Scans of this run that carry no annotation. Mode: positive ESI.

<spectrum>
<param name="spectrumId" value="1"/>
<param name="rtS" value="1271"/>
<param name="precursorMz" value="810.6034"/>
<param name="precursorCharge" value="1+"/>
<mass>184.0143 184.9152 626.5258 627.5637 749.6037 750.4843 751.4907 791.5974 792.6397</mass>
<height>100 5 9 4 6 48 17 4 7</height>
</spectrum>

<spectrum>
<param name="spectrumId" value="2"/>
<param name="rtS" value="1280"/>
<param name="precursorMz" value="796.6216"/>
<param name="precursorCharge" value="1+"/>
<mass>184.0408 185.0348 198.0243 613.4854 737.4778</mass>
<height>100 3 12 14 69</height>
</spectrum>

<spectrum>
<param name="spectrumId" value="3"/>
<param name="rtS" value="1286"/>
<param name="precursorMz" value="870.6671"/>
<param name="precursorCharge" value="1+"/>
<mass>100.8684 146.9813 168.9712 184.0732 231.1491 238.9620 299.7103 308.0028 429.2451 447.0614 465.1830 687.5747 811.5635 824.6548</mass>
<height>10 18 10 100 11 10 12 30 13 12 10 16 23 10</height>
</spectrum>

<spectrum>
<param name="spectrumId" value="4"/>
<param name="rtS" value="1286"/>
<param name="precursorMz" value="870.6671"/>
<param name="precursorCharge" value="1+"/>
<mass>464.3747 488.4623 490.3763 491.4384 528.3710 685.5500 751.6262 811.4201 812.6346 824.6432 834.7136 851.7567 852.6406 853.5542</mass>
<height>7 6 27 7 8 12 12 93 100 9 5 7 12 9</height>
</spectrum>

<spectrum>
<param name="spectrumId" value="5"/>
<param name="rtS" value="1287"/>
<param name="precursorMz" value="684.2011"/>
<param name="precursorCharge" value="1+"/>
<mass>147.0656 149.0448 207.0323 221.0844 225.0429 239.0950 281.0512 285.0097 299.0616 341.0176 355.0700 359.0285 400.9844 429.0885</mass>
<height>9 28 9 46 28 13 19 17 13 100 70 70 17 45</height>
</spectrum>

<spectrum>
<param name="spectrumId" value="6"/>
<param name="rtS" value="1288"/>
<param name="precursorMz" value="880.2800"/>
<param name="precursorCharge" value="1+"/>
<mass>163.0604 223.0638 237.0794 238.0800 239.0759 311.0981</mass>
<height>5 5 100 27 22 5</height>
</spectrum>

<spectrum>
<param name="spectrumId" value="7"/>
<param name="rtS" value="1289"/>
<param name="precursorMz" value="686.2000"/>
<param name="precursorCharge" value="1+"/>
<mass>149.0448 221.0843 225.0430 341.0173 342.0178 343.0153 355.0699 356.0703 357.0671 359.0284 360.0291 361.0262 429.0884 431.0866</mass>
<height>50 64 38 91 53 100 59 33 68 64 35 67 23 51</height>
</spectrum>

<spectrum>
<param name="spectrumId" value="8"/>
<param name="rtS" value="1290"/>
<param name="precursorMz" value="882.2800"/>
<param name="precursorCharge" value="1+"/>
<mass>163.0604 223.0640 237.0793 238.0798 239.0758 240.0770 241.0722 311.0973 312.0987 313.0947</mass>
<height>5 5 100 45 55 10 3 5 3 4</height>
</spectrum>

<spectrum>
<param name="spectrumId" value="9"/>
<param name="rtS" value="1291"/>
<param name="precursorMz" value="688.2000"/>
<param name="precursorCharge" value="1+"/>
<mass>149.0449 221.0842 223.0805 341.0171 342.0179 343.0154 344.0157 345.0131 357.0673 360.0287 361.0259 362.0263 431.0866 433.0853</mass>
<height>45 42 37 30 32 100 36 34 71 31 79 33 41 31</height>
</spectrum>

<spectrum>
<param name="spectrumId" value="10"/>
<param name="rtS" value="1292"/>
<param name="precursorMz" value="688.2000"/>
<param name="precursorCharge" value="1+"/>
<mass>342.9715 344.0035 345.0678 355.0887 356.0960 357.0677 358.0237 359.0049 429.0209 430.0765 431.0432 432.0459 433.0174 671.0016</mass>
<height>15 6 5 7 9 28 8 14 17 29 100 64 98 4</height>
</spectrum>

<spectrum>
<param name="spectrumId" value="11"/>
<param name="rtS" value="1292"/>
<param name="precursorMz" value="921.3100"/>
<mass>313.3470 835.5125 836.5515 842.3447 861.5559 862.3817 902.8823</mass>
<height>5 100 36 4 10 8 3</height>
</spectrum>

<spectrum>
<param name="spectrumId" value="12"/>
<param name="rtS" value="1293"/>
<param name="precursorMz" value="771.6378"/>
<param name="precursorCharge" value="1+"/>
<mass>183.9849 629.5425 630.4982 710.4799 711.5493 712.4605 753.5235</mass>
<height>100 4 41 3 19 6 15</height>
</spectrum>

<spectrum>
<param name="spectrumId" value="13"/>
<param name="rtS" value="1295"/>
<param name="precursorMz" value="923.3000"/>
<mass>309.1605 518.4395 566.3544 618.2831 794.7686 820.6203 829.5827 837.8868 838.5403 841.6077 862.4158 863.5432 864.4894 905.7661</mass>
<height>32 54 27 37 28 28 74 75 61 26 81 61 43 100</height>
</spectrum>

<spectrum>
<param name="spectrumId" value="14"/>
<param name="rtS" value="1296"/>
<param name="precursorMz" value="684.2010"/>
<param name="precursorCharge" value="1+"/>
<mass>147.0655 149.0448 207.0323 221.0843 225.0428 239.0951 281.0511 285.0097 299.0615 341.0174 355.0697 359.0284 400.9844 429.0882</mass>
<height>9 30 10 48 29 13 19 18 14 100 73 74 16 43</height>
</spectrum>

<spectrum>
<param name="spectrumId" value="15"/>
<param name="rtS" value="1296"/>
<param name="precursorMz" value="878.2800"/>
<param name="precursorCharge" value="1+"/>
<mass>236.9865 311.0305 607.0382 828.2381 829.1002</mass>
<height>26 4 7 14 100</height>
</spectrum>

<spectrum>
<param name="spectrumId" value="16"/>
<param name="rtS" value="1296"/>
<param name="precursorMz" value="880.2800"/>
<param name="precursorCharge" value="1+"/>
<mass>163.0603 223.0632 237.0793 238.0797 239.0759 311.0975</mass>
<height>3 4 100 25 26 6</height>
</spectrum>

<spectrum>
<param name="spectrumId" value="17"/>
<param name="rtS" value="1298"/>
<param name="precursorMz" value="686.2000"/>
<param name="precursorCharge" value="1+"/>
<mass>149.0448 221.0843 225.0426 285.0096 341.0173 342.0177 343.0150 355.0701 356.0716 357.0674 359.0286 360.0287 361.0259 431.0861</mass>
<height>62 60 40 25 87 45 100 58 28 57 54 33 72 36</height>
</spectrum>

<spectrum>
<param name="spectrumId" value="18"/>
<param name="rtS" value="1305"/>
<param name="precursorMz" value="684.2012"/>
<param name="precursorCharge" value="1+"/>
<mass>149.0448 207.0321 221.0843 225.0429 239.0949 266.9989 281.0510 285.0096 299.0615 341.0175 355.0698 359.0285 400.9843 429.0883</mass>
<height>25 9 43 27 15 10 18 17 13 100 67 67 17 41</height>
</spectrum>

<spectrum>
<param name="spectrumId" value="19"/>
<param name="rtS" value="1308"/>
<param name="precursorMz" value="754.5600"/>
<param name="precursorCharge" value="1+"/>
<mass>361.2418 362.2497 363.2206 392.2750 393.2523 394.2281 613.5784 735.5790 736.4979</mass>
<height>16 28 18 69 100 54 4 4 27</height>
</spectrum>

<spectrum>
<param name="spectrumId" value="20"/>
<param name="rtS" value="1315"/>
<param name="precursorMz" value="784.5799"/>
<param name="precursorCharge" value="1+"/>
<mass>184.0276 184.8817 601.5629 602.5320 725.5239 726.4983 727.4874 767.6125</mass>
<height>100 3 4 4 26 21 3 18</height>
</spectrum>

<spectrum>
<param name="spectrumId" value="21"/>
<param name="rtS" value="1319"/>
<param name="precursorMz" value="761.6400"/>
<mass>183.9895 184.9570 186.0139 743.5823</mass>
<height>100 31 11 17</height>
</spectrum>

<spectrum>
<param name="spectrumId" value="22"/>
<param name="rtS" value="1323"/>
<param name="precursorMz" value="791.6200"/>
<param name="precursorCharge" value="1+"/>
<mass>124.9998 184.0732 185.0768 186.0776</mass>
<height>4 100 30 20</height>
</spectrum>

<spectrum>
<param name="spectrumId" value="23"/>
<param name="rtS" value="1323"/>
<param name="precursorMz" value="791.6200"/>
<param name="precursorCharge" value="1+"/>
<mass>184.0279 185.0609 186.0283 762.1964</mass>
<height>100 29 17 11</height>
</spectrum>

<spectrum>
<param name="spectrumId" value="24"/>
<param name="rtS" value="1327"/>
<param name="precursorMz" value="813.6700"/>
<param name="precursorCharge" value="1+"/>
<mass>184.0232 184.9972 185.9794 753.4683 794.5754 795.6207</mass>
<height>100 19 3 12 19 12</height>
</spectrum>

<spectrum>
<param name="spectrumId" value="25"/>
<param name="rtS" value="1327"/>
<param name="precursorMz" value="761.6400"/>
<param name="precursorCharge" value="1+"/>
<mass>184.0546 185.0357 186.0252 742.8214 743.6590</mass>
<height>100 27 10 3 21</height>
</spectrum>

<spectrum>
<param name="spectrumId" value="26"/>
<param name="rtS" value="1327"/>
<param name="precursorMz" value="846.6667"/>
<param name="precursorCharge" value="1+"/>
<mass>641.5958 661.5599 662.5239 663.6808 781.7552 786.5426 787.5479 788.5832 816.7622 833.6999 837.7048</mass>
<height>4 50 3 3 5 4 74 100 10 7 3</height>
</spectrum>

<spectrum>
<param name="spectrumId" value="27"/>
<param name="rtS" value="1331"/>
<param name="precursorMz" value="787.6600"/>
<mass>184.0014 184.9848 185.9999 768.5546 769.6849</mass>
<height>100 24 8 3 20</height>
</spectrum>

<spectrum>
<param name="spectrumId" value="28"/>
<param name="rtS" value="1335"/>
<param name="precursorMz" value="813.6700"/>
<mass>184.0235 185.0439 186.1101 794.5076 795.6724</mass>
<height>100 22 5 6 22</height>
</spectrum>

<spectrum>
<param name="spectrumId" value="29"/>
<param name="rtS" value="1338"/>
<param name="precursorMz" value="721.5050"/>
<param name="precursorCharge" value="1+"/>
<mass>165.1495 184.0731 185.0764 271.7680 302.1393 346.9623 375.3701 412.3024 416.3077 416.8101 425.3111 425.8130 580.5335 605.3752</mass>
<height>4 100 14 4 5 5 4 10 12 6 64 15 6 4</height>
</spectrum>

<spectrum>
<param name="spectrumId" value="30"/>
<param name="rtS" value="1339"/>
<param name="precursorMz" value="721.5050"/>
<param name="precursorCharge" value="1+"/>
<mass>184.0761 337.3061 425.3021 567.0438 580.5894 591.3538 597.5040 661.0609 661.6943 678.5184 685.7101 692.2019 702.4785 703.5772</mass>
<height>33 9 100 5 19 7 11 8 9 5 8 11 11 30</height>
</spectrum>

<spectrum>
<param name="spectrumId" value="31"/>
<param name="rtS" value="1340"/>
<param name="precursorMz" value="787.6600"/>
<mass>183.9524 184.9677 185.9981 768.6213 769.5624</mass>
<height>100 21 6 5 19</height>
</spectrum>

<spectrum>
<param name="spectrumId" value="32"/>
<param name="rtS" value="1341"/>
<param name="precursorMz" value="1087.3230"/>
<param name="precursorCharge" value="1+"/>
<mass>267.2354 281.1665 341.1985 354.9632 356.1722 357.0687 371.0585 429.1086 429.9973 431.0403 503.1916 504.1122 1039.2251 1053.3092</mass>
<height>27 23 22 100 50 35 21 63 19 38 31 28 92 38</height>
</spectrum>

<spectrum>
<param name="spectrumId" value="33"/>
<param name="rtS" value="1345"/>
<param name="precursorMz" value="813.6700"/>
<mass>183.9829 184.9431 185.9565 689.4666 753.6208 794.6506 795.5460 796.5705</mass>
<height>100 26 8 3 6 5 22 11</height>
</spectrum>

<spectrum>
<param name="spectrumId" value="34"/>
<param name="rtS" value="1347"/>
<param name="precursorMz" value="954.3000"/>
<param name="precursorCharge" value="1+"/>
<mass>163.0605 223.0638 237.0794 238.0800 239.0758 311.0981</mass>
<height>4 5 100 26 18 5</height>
</spectrum>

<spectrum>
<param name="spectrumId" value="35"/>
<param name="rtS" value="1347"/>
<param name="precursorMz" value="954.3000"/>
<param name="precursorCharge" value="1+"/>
<mass>237.0903 238.1162 239.0813 683.1772 903.3416 904.3995 905.2284</mass>
<height>16 4 3 6 4 25 100</height>
</spectrum>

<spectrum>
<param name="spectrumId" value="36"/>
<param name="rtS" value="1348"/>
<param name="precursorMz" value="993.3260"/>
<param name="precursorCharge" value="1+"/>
<mass>625.3745 708.4421 783.5554 809.8466 878.6454 899.0264 907.8436 908.5499 933.5955 934.3619 947.5967 974.6922 975.6475 976.5731</mass>
<height>17 18 18 26 38 34 31 16 42 41 24 29 100 40</height>
</spectrum>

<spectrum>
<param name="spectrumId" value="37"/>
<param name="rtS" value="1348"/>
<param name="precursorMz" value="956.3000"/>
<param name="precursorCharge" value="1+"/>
<mass>163.0603 207.0687 223.0641 237.0792 238.0797 239.0757 240.0767 311.0976 313.0949</mass>
<height>5 3 5 100 40 44 8 4 4</height>
</spectrum>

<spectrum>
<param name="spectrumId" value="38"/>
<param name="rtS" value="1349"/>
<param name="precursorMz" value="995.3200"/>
<mass>288.0516 488.1337 687.5477 697.2659 735.3844 772.8102 853.0336 859.3929 881.8218 906.9990 932.8672 935.7870 976.7440 978.2372</mass>
<height>13 12 100 17 10 21 19 14 35 19 23 33 12 21</height>
</spectrum>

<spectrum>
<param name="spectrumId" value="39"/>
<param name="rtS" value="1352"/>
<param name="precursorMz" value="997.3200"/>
<mass>677.1817 756.3555 839.6586 854.7016 891.7568 902.6144 907.8502 912.5010 935.7592 936.7733 938.7267 939.7238 978.7790 979.4687</mass>
<height>28 21 22 22 15 16 16 100 24 32 37 25 23 22</height>
</spectrum>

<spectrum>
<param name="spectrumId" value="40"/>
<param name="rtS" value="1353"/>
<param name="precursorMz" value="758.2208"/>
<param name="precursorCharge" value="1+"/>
<mass>147.0656 149.0449 221.0844 225.0430 239.0951 281.0512 299.0617 326.9659 341.0177 344.9766 355.0701 359.0287 415.0370 429.0886</mass>
<height>17 61 50 29 15 100 68 12 73 15 47 51 60 20</height>
</spectrum>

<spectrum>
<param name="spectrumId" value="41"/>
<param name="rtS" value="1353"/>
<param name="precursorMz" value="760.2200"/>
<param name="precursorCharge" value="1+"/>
<mass>149.0448 184.0733 221.0843 281.0511 282.0515 283.0482 299.0616 301.0586 341.0175 343.0157 355.0693 359.0285 415.0367 417.0350</mass>
<height>86 47 58 100 38 45 69 34 58 44 39 42 34 49</height>
</spectrum>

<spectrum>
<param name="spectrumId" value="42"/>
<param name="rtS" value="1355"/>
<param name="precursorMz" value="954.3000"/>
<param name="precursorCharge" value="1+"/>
<mass>163.0604 223.0637 237.0792 238.0797 239.0757 311.0972</mass>
<height>4 5 100 23 18 6</height>
</spectrum>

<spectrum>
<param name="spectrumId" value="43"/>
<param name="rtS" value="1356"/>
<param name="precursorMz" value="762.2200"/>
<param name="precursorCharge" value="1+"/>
<mass>149.0448 151.0411 184.0731 221.0842 281.0513 282.0517 283.0484 299.0614 301.0586 343.0156 357.0668 361.0258 417.0344 638.5832</mass>
<height>26 10 100 13 18 12 26 13 16 19 10 12 13 16</height>
</spectrum>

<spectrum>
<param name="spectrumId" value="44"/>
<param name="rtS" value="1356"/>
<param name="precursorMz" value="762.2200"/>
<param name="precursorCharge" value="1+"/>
<mass>184.0427 281.0558 282.1196 283.0480 284.0533 285.0363 343.1218 431.0892 432.0898 433.0524 505.1000 506.1157 507.0739 638.5796</mass>
<height>81 79 52 80 33 22 21 66 24 35 83 52 94 100</height>
</spectrum>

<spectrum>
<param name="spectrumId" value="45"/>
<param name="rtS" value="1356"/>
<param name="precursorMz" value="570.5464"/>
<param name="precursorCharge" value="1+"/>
<mass>123.0254 135.0378 137.1242 149.0891 150.8602 163.1115 225.1525 254.3080 271.2809 272.3243 299.2836 328.3421 496.5154 553.4932</mass>
<height>8 10 6 8 5 4 58 30 11 100 48 21 9 5</height>
</spectrum>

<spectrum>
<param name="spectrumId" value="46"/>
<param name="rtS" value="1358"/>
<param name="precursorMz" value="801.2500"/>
<mass>184.0440 185.1033 782.6177 783.6360</mass>
<height>100 18 17 5</height>
</spectrum>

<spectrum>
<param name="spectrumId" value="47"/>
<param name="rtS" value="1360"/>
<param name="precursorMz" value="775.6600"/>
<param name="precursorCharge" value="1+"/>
<mass>184.0339 185.0133 186.0144 651.5672 756.5598 757.6413</mass>
<height>100 30 9 4 5 19</height>
</spectrum>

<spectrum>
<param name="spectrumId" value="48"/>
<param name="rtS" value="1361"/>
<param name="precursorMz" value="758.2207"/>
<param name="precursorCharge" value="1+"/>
<mass>147.0655 149.0448 221.0843 225.0429 239.0950 281.0511 299.0615 326.9658 341.0175 344.9763 355.0699 359.0285 415.0367 429.0885</mass>
<height>20 59 51 27 15 100 66 12 75 15 46 49 57 19</height>
</spectrum>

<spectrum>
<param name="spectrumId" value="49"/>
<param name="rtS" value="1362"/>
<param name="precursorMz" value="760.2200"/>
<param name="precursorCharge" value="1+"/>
<mass>149.0447 184.0730 221.0840 281.0508 282.0515 283.0479 299.0615 301.0588 341.0175 343.0154 359.0289 361.0252 415.0359 417.0343</mass>
<height>92 90 64 100 39 45 67 38 55 48 38 38 37 55</height>
</spectrum>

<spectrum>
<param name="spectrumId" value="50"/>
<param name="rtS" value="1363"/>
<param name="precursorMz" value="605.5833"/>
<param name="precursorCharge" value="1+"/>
<mass>299.2377 300.2154 345.3422 346.3013 569.5312 570.5354 587.7454 588.5351</mass>
<height>75 4 6 76 5 94 13 100</height>
</spectrum>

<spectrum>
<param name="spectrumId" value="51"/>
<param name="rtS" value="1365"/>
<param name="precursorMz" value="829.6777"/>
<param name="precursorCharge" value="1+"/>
<mass>183.9886 811.5546</mass>
<height>100 40</height>
</spectrum>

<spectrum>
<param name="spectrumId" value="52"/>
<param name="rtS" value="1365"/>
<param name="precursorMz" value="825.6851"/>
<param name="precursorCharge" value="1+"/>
<mass>183.9679 765.5073 766.5033 807.5820</mass>
<height>100 9 35 25</height>
</spectrum>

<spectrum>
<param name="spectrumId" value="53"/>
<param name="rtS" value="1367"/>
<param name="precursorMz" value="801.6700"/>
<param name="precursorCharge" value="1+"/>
<mass>184.0112 185.0041 186.0272 782.6463 783.6674</mass>
<height>100 19 5 12 14</height>
</spectrum>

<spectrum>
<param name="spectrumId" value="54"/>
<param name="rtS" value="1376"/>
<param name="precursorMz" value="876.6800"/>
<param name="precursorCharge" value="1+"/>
<mass>183.9968 590.5080 693.5571 816.5629 817.6038</mass>
<height>100 3 4 12 6</height>
</spectrum>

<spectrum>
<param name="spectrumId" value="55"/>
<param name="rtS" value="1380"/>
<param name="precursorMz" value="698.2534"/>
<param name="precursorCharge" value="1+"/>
<mass>147.0656 149.0449 167.0555 207.0324 209.0117 221.0844 225.0429 239.0951 281.0512 295.1031 299.0616 313.1135 355.0700 369.1218</mass>
<height>14 47 6 20 5 100 60 31 41 34 28 3 10 14</height>
</spectrum>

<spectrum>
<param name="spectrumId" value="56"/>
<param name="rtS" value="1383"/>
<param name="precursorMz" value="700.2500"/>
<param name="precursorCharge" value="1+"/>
<mass>147.0654 149.0448 207.0322 221.0843 222.0848 223.0805 225.0428 226.0435 227.0393 239.0951 281.0511 283.0486 295.1030 299.0614</mass>
<height>15 56 22 100 27 30 63 17 22 29 34 16 18 22</height>
</spectrum>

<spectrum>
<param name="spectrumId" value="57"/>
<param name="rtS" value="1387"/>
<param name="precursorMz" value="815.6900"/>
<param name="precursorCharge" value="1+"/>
<mass>184.0642 185.0531 186.0400 797.6547</mass>
<height>100 27 9 30</height>
</spectrum>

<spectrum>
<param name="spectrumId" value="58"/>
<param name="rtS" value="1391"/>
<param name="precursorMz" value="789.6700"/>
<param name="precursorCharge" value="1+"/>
<mass>184.0496 185.0523 186.0527 770.6541 771.6603</mass>
<height>100 25 8 7 19</height>
</spectrum>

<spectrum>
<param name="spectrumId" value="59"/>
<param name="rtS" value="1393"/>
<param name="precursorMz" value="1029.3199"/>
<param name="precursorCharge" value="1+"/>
<mass>163.0605 223.0639 237.0793 238.0799 239.0758 240.0758 311.0981</mass>
<height>7 8 100 35 25 3 5</height>
</spectrum>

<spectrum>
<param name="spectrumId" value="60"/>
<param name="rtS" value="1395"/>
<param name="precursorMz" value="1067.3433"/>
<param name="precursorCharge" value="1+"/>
<mass>955.4113 956.5061 1011.6491 1012.6009</mass>
<height>12 33 33 100</height>
</spectrum>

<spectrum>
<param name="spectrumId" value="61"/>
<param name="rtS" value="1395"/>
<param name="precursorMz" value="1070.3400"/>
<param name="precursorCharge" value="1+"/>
<mass>400.7728 602.2576 687.3228 790.3004 913.7610 957.6014 958.4651 967.8505 1012.5165 1013.5845 1014.4873 1024.6814 1051.7123 1053.1080</mass>
<height>7 23 34 17 24 15 58 14 19 100 84 10 17 11</height>
</spectrum>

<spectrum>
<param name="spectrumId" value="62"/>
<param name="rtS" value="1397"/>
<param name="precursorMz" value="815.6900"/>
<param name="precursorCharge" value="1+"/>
<mass>184.0033 185.0136 186.0995 797.6335</mass>
<height>100 27 8 26</height>
</spectrum>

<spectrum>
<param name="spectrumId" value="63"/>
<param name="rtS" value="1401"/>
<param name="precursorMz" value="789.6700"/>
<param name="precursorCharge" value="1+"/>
<mass>184.0415 185.0494 186.0106 770.6998 771.6824</mass>
<height>100 21 10 4 20</height>
</spectrum>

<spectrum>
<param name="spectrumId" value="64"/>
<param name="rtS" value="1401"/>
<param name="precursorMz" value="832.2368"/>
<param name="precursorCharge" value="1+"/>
<mass>149.0449 221.0845 225.0430 239.0951 266.9991 281.0513 285.0099 299.0618 341.0178 344.9766 355.0701 359.0287 400.9846 415.0370</mass>
<height>35 53 19 17 13 52 24 37 30 11 100 21 15 26</height>
</spectrum>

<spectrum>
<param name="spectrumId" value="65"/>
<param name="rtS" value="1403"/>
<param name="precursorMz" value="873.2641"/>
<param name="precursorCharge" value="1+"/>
<mass>309.3251 599.3523 689.3429 690.6978 704.5883 813.5586 814.5093 826.6180 835.5283 838.3581 843.5179 854.4680 855.5000 856.5213</mass>
<height>8 13 33 11 7 100 94 15 29 15 23 38 28 30</height>
</spectrum>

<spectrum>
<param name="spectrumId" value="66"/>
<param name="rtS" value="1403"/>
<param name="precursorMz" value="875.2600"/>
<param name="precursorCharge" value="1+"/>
<mass>526.3973 639.5723 690.8800 692.5902 815.6033 816.6584 833.0119 835.7305 836.6650 838.6774 840.6876 843.1706 843.7719 857.9116</mass>
<height>3 5 5 71 100 38 8 25 13 6 6 10 5 11</height>
</spectrum>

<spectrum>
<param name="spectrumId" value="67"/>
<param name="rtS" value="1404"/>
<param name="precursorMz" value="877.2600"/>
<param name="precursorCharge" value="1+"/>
<mass>183.9989 639.4508 640.4647 692.5380 693.4742 694.5507 816.7934 817.5762 818.7007 835.6974 836.8318 847.5447 858.7978 859.7313</mass>
<height>100 7 8 21 92 98 9 33 15 12 8 10 8 30</height>
</spectrum>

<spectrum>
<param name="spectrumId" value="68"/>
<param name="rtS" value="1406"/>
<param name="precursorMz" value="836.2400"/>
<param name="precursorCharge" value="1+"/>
<mass>146.9817 149.0446 221.0845 281.0505 356.0699 357.0674 652.5999 653.6036 776.5930 777.5957</mass>
<height>11 3 3 3 3 6 100 24 40 10</height>
</spectrum>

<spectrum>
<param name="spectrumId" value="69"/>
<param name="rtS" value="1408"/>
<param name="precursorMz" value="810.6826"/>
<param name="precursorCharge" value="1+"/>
<mass>146.9816 184.0732 264.2692 626.5839 627.5873 750.5776 751.5808</mass>
<height>14 56 3 47 100 19 51</height>
</spectrum>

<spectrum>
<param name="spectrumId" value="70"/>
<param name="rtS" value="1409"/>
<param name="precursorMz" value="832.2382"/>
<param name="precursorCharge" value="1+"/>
<mass>147.0657 149.0448 221.0844 225.0429 239.0952 266.9991 281.0512 285.0097 299.0617 341.0178 355.0700 359.0288 400.9845 415.0367</mass>
<height>9 33 50 19 15 10 47 19 34 26 100 20 13 24</height>
</spectrum>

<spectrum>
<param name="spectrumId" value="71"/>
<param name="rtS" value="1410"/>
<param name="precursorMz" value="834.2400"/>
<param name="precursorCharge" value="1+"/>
<mass>149.0447 221.0843 225.0428 239.0948 281.0512 282.0496 299.0612 341.0176 355.0699 356.0696 357.0674 359.0278 415.0361 417.0363</mass>
<height>61 81 23 22 66 23 45 26 100 51 76 23 22 27</height>
</spectrum>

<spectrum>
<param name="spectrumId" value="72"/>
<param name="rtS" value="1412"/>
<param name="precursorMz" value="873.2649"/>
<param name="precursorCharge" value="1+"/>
<mass>731.5423 732.7115 748.6486 810.7759 812.3486 813.5859 814.6316 826.7081 831.8455 837.5777 838.6368 854.7012 855.6184 856.5997</mass>
<height>7 7 8 7 28 100 64 17 9 8 12 88 20 9</height>
</spectrum>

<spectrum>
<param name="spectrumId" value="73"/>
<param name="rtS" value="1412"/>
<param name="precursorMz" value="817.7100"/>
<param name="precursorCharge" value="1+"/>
<mass>184.0283 185.0158 186.0233 799.6760</mass>
<height>100 33 11 16</height>
</spectrum>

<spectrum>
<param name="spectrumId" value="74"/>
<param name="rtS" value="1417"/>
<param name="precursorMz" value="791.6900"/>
<mass>184.0733 185.0770 186.0778 667.6199</mass>
<height>100 22 9 11</height>
</spectrum>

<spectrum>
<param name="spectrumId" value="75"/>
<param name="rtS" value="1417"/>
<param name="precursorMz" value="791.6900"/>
<mass>184.0286 185.0111 186.0027 666.5757 667.6256 772.8030 773.6776</mass>
<height>100 25 9 27 31 3 11</height>
</spectrum>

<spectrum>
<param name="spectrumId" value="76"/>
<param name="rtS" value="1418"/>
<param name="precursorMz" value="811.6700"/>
<mass>146.9818 184.0733 627.5877 628.6002 751.5783 752.5922 811.6671</mass>
<height>10 14 4 59 4 100 27</height>
</spectrum>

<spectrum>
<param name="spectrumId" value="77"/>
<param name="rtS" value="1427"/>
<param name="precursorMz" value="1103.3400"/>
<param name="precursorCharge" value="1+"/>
<mass>149.0448 163.0603 207.0687 223.0636 237.0793 238.0797 239.0758 240.0768 311.0977</mass>
<height>3 6 4 8 100 40 22 4 6</height>
</spectrum>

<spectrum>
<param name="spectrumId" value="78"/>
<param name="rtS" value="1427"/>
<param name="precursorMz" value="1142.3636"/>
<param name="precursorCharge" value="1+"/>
<mass>498.0690 633.1104 726.4811 744.6786 764.5676 809.6295 823.6544 913.7398 997.6822 1013.5665 1075.7928 1080.9387 1094.0145 1103.2719</mass>
<height>5 6 6 6 13 17 100 7 6 6 14 8 13 7</height>
</spectrum>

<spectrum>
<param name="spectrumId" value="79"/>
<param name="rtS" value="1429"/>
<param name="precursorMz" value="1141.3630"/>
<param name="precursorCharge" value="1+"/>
<mass>747.6808 763.7006 821.7850 823.7574 859.7084 873.5934 900.5386 901.7114 1053.1075 1062.9532 1073.3936 1096.0620 1122.9630 1123.8871</mass>
<height>56 38 41 56 43 55 36 70 47 42 37 40 34 100</height>
</spectrum>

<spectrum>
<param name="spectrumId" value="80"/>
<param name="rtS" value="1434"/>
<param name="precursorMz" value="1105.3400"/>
<mass>237.0597 1056.0808 1105.3440</mass>
<height>3 100 31</height>
</spectrum>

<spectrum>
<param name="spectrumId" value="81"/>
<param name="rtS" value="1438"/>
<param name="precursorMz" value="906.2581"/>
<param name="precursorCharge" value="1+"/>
<mass>149.0448 184.0732 221.0843 225.0428 239.0952 281.0511 285.0096 299.0617 341.0175 355.0699 359.0285 400.9844 415.0369 429.0884</mass>
<height>45 66 72 37 22 54 27 37 84 100 57 20 21 32</height>
</spectrum>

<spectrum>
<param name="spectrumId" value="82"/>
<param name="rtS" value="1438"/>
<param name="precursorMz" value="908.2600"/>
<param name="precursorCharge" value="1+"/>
<mass>149.0447 221.0841 225.0427 281.0508 285.0093 299.0610 341.0172 342.0175 343.0155 355.0697 356.0701 357.0673 359.0282 361.0256</mass>
<height>67 90 53 60 35 36 81 33 38 100 48 54 56 31</height>
</spectrum>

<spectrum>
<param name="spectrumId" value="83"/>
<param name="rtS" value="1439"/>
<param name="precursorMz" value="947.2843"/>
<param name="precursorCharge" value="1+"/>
<mass>575.1209 809.4509 811.5998 837.8040 841.6426 861.7128 886.8940 887.6888 888.7592 911.2298 911.9601 928.7111 929.6965 930.5466</mass>
<height>26 19 31 23 21 23 58 31 26 53 28 100 86 46</height>
</spectrum>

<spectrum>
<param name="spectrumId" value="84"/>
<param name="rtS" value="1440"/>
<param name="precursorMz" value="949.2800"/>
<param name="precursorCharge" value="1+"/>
<mass>793.8569 802.4074 807.9204 816.7567 859.6135 863.1603 866.5079 882.4907 889.4443 901.5598 902.7506 913.6970 932.5408 937.7501</mass>
<height>22 32 25 25 24 27 80 46 52 64 35 29 37 100</height>
</spectrum>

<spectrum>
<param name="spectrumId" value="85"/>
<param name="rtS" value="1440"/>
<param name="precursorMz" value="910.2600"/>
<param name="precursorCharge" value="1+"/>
<mass>149.0447 221.0841 223.0807 225.0428 281.0520 283.0481 341.0173 342.0183 343.0154 355.0693 356.0703 357.0671 359.0307 361.0262</mass>
<height>85 100 48 50 47 52 54 55 82 72 66 100 52 70</height>
</spectrum>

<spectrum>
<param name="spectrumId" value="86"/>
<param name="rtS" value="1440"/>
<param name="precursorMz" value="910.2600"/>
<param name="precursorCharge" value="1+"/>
<mass>283.0143 340.9130 342.1300 343.0178 354.9681 356.0816 357.0081 358.0471 358.9889 429.0124 430.0282 430.9888 431.9905 433.0706</mass>
<height>12 16 15 26 34 29 46 16 13 42 53 100 47 41</height>
</spectrum>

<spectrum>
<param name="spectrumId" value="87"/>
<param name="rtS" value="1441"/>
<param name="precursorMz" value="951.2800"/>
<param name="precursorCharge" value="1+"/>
<mass>478.4825 548.5927 549.5419 636.6575 667.5296 755.7064 837.7999 866.7913 890.4171 891.5298 892.6190 893.6471 912.0874 932.7171</mass>
<height>60 57 34 39 38 31 43 100 52 55 37 46 31 51</height>
</spectrum>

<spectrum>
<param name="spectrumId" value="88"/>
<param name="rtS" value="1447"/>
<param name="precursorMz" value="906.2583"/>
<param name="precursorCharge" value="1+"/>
<mass>149.0448 184.0732 221.0842 225.0428 239.0948 281.0510 285.0097 299.0614 341.0175 355.0698 359.0284 400.9843 415.0367 429.0883</mass>
<height>45 49 72 38 23 54 29 36 81 100 64 20 20 32</height>
</spectrum>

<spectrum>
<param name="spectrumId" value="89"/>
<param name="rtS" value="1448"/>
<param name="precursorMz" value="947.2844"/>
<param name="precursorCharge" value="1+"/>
<mass>529.4526 837.8065 883.7476 886.7888 887.6631 888.5344 889.8192 910.5095 911.5125 912.7945 928.7533 929.8370 930.6943 938.0611</mass>
<height>33 25 37 25 35 64 58 24 63 75 100 95 36 38</height>
</spectrum>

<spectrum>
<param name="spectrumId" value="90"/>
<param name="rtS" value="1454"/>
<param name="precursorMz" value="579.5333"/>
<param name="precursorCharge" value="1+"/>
<mass>123.0214 137.0518 151.1520 165.1862 221.2608 239.1853 249.3004 267.3172 297.1357 301.1035 323.3563 560.6364 561.6738 570.9666</mass>
<height>18 22 10 13 9 100 12 79 6 25 5 5 11 12</height>
</spectrum>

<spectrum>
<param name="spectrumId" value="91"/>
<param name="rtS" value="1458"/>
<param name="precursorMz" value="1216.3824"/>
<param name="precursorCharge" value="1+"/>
<mass>627.5598 637.5847 837.5498 838.4821 850.9883 936.6910 1076.0153 1081.7120 1094.1815 1159.2800 1166.2279 1169.8639 1173.9458 1199.5487</mass>
<height>32 11 31 19 6 18 19 27 8 8 12 21 20 100</height>
</spectrum>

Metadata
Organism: Homo sapiens
Mass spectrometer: LTQ Velos ETD
Method: LC-MS/MS lipidomics, positive mode
Clinical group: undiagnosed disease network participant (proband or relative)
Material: blood plasma
Data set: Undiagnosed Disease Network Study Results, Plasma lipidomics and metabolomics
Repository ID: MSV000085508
